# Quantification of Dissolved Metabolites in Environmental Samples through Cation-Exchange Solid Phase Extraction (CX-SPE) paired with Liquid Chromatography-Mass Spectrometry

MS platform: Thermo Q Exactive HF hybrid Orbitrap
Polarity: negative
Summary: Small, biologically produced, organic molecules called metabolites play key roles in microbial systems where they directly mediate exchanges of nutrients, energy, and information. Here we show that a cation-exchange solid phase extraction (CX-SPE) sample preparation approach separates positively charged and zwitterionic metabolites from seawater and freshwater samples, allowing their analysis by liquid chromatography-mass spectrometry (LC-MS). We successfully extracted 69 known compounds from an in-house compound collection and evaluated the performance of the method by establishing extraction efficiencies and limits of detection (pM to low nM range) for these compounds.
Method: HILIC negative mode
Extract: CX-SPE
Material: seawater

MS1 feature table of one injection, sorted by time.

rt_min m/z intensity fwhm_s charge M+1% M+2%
20.98 194.940 4.9e4 5 - - -
20.98 210.932 3.9e4 41 - - -
21.03 102.055 7.2e4 49 - - -
21.04 294.904 2.9e5 175 - - -
21.06 61.996 2.6e5 6 - - -
21.06 222.915 4.5e4 116 - - -
21.06 209.068 4.1e4 11 - - -
21.08 114.935 8.9e4 26 - - -
21.08 61.036 6.4e4 17 - - -
21.08 201.089 4.4e4 8 - - -
21.09 199.073 5.1e4 37 - - -
21.11 350.870 5.6e4 56 - - -
21.12 149.046 3.0e5 49 - - -
21.12 96.056 1.7e5 207 - - -
21.12 134.071 1.4e5 44 - - -
21.12 98.035 1.3e5 19 - - -
21.12 174.954 7.8e4 111 - - -
21.12 149.054 6.6e4 41 - - -
21.12 164.065 5.3e4 23 - - -
21.12 125.071 4.8e4 28 - - -
21.12 135.038 4.5e4 6 - - -
21.12 93.020 4.5e4 18 - - -
21.12 167.046 4.4e4 72 - - -
21.14 182.047 6.0e4 14 - - -
21.14 164.057 4.7e4 33 - - -
21.14 163.051 4.3e4 26 - - -
21.16 115.075 1.8e5 452 - - -
21.16 268.925 1.3e5 149 - - -
21.16 170.028 4.8e4 46 - - -
21.17 157.011 5.6e4 47 - - -
21.21 119.060 8.9e4 49 - - -
21.21 212.131 6.1e4 24 - - -
21.21 234.100 4.5e4 25 - - -
21.21 188.046 4.1e4 22 - - -
21.22 334.897 2.7e5 153 - - -
21.22 244.906 8.7e4 158 - - -
21.22 440.861 8.5e4 43 - - -
21.22 208.934 8.2e4 94 - - -
21.22 61.017 7.0e4 10 - - -
21.22 115.029 7.0e4 20 - - -
21.22 146.965 6.7e4 39 - - -
21.22 217.073 6.0e4 61 - - -
21.24 310.878 8.5e4 83 - - -
21.24 370.864 8.1e4 48 - - -
21.24 185.046 6.6e4 16 - - -
21.24 176.057 6.6e4 46 - - -
21.24 286.891 3.9e4 90 - - -
21.25 138.987 4.0e4 29 - - -
21.25 174.042 3.9e4 22 - - -
21.27 212.019 5.6e4 10 - - -
21.27 347.887 5.4e4 24 - - -
21.29 400.869 1.8e5 98 - - -
21.30 506.833 5.0e4 58 - - -
21.30 158.055 4.8e4 25 - - -
21.30 139.937 4.4e4 53 - - -
21.34 110.036 2.5e5 8 - - -
21.34 123.901 1.3e5 246 - - -
21.34 132.867 6.6e4 101 - - -
21.34 212.133 6.1e4 23 - - -
21.34 227.081 4.9e4 29 - - -
21.35 137.940 2.6e5 153 - - -
21.35 101.060 2.4e5 303 - - -
21.35 100.039 1.7e5 223 - - -
21.35 109.941 7.2e4 51 - - -
21.35 61.027 6.1e4 25 - - -
21.35 244.084 5.8e4 22 - - -
21.35 206.068 5.5e4 24 - - -
21.37 111.055 3.0e5 74 - - -
21.37 162.067 3.0e5 88 - - -
21.37 147.067 2.6e5 49 1 12 12
21.37 187.062 2.4e5 48 1 13 -
21.37 177.078 2.4e5 87 - - -
21.37 166.062 2.1e5 47 - - -
21.37 173.046 2.0e5 49 - - -
21.37 140.046 1.9e5 28 - - -
21.37 190.073 1.8e5 49 - - -
21.37 135.056 1.4e5 49 - - -
21.37 110.043 1.4e5 25 - - -
21.37 108.056 1.3e5 57 - - -
21.37 184.062 1.3e5 29 - - -
21.37 193.073 1.2e5 29 - - -
21.37 154.061 1.0e5 20 - - -
21.37 160.062 1.0e5 23 - - -
21.37 142.040 9.2e4 37 - - -
21.37 158.046 9.2e4 28 - - -
21.37 99.055 8.6e4 77 - - -
21.37 161.083 8.6e4 22 - - -
21.37 200.057 8.4e4 9 - - -
21.37 180.077 8.4e4 45 - - -
21.37 200.094 7.9e4 28 - - -
21.37 169.051 7.5e4 29 - - -
21.37 229.084 6.5e4 10 - - -
21.37 168.077 6.2e4 33 - - -
21.37 93.028 5.9e4 4 - - -
21.37 132.039 5.0e4 48 - - -
21.37 224.094 4.6e4 12 - - -
21.38 207.088 6.7e4 28 - - -
21.38 122.071 6.4e4 9 - - -
21.38 240.089 5.7e4 25 - - -
21.38 84.044 5.0e4 61 - - -
21.38 118.951 4.8e4 86 - - -
21.38 352.863 4.1e4 11 - - -
21.42 61.036 4.7e4 6 - - -
21.43 61.002 1.8e5 9 - - -
21.43 170.996 4.3e4 29 - - -
21.45 94.992 2.2e5 107 - - -
21.45 98.955 1.1e5 131 - - -
21.45 84.990 6.4e4 143 - - -
21.45 171.102 5.4e4 29 - - -
21.48 246.898 4.9e4 13 - - -
21.50 143.071 6.0e4 7 - - -
